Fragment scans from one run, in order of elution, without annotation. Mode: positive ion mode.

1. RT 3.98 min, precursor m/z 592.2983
strong (>30%): 148.0057 184.0728 299.1509 467.2700 592.2904
medium (5-30%): 104.1045 126.0209 159.1178 197.1374 237.1516 253.1931 267.1055 267.1224 375.2774 393.2654 409.2691 432.2826 433.2556 449.2698 465.2068 465.2540 468.2769 518.2989 531.2275 533.2539 540.2833 558.2830 590.2947

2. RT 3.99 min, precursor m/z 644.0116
strong (>30%): 184.0747 299.1417
medium (5-30%): 104.1098 139.0419 157.1040 169.1042 185.0793 228.0579 333.1306 365.1200 365.1894 367.1683 369.2283 370.0922 386.1581 397.1716 405.1657 467.1979 467.2343 587.2807 593.2975 610.2438 623.3700 641.2730 641.3449 642.2692 642.3087 642.3453

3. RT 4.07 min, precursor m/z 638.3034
strong (>30%): 184.0757 504.3133 505.3143
medium (5-30%): 104.1049 105.0588 107.0881 126.0211 159.1220 161.1339 173.1308 177.1343 185.1384 213.1657 215.1791 227.1780 241.1953 250.1082 253.1861 254.1983 255.2042 267.2158 281.2229 379.2974 380.2998 397.3081 504.2232 506.3166 522.3216

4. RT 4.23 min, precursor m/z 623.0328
strong (>30%): 477.9898 540.0060 558.0186 623.0320
medium (5-30%): 289.9386 290.9325 331.9534 351.9600 393.9693 413.9749 415.9736 455.9867 457.9849 475.9935 478.9879 541.0082
weak (<5%): 125.9942 184.0745 269.9393 287.9484 291.9371 329.9595 333.9471 352.9452 353.9562 373.9637 559.0248

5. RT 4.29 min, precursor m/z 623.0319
strong (>30%): 477.9897 540.0060 558.0173 623.0320
medium (5-30%): 289.9451 331.9554 351.9591 353.9555 393.9720 413.9772 415.9729 455.9897 457.9834 475.9944 541.0090
weak (<5%): 269.9368 287.9493 290.9307 291.9404 311.9485 373.9644 395.9674 478.9819 559.0201

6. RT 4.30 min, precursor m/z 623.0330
strong (>30%): 477.9899 540.0066 558.0179 623.0318
medium (5-30%): 287.9481 289.9432 331.9533 351.9582 353.9561 393.9698 413.9784 415.9721 455.9857 457.9848 475.9940 541.0102 559.0217
weak (<5%): 204.9741 269.9381 290.9265 291.9394 311.9509 329.9603 333.9499 373.9659 391.9734 411.9822 478.9920

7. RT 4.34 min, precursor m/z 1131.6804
strong (>30%): 502.2997 504.3132 520.3061 522.3187 538.3177 556.3305 574.3375 575.3417
medium (5-30%): 238.0748 253.1964 255.2124 266.1100 271.2086 377.2849 395.2896 413.3043 471.3030 503.2984 505.3171 521.3171 523.3239 539.3251 540.3300 554.3145 557.3300 558.3394 576.3433 580.3268

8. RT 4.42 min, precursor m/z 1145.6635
strong (>30%): 520.3093 521.3129 538.3182 556.3316 578.3118
medium (5-30%): 500.2826 502.2964 504.3004 518.2906 522.3082 536.3004 539.3204 540.3118 557.3367 558.3284 574.3362 575.3355 576.2949 579.3118 580.3137 592.2620 594.2977 596.3201 597.3240 600.2968
weak (<5%): 534.2751 537.3101 554.3203

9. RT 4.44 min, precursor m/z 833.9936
strong (>30%): 502.2981 520.3088 538.3184 539.3235 556.3290
medium (5-30%): 377.2838 395.2943 503.3016 504.3041 521.3118 522.3127 540.3225 557.3324 558.3326
weak (<5%): 396.2973 413.3039

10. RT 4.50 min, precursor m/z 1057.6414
strong (>30%): 504.3123 505.3163 522.3224
medium (5-30%): 379.3004 464.2809 506.3136 520.3088 523.3272 540.3397
weak (<5%): 465.2859 524.3242 541.3370 558.3380

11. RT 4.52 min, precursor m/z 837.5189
strong (>30%): 504.3133 505.3165 522.3237
medium (5-30%): 379.2987 506.3134 523.3270 524.3263 540.3337 541.3375 558.3450

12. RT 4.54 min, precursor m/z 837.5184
strong (>30%): 504.3132 505.3165 522.3240
medium (5-30%): 379.2996 506.3161 523.3274 524.3253 540.3346 541.3386 558.3452
weak (<5%): 559.3486

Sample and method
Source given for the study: animalia
Acquired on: maXis
Preparation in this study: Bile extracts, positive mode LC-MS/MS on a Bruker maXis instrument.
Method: positive mode LC-MS/MS, maXis
Material: bile
Data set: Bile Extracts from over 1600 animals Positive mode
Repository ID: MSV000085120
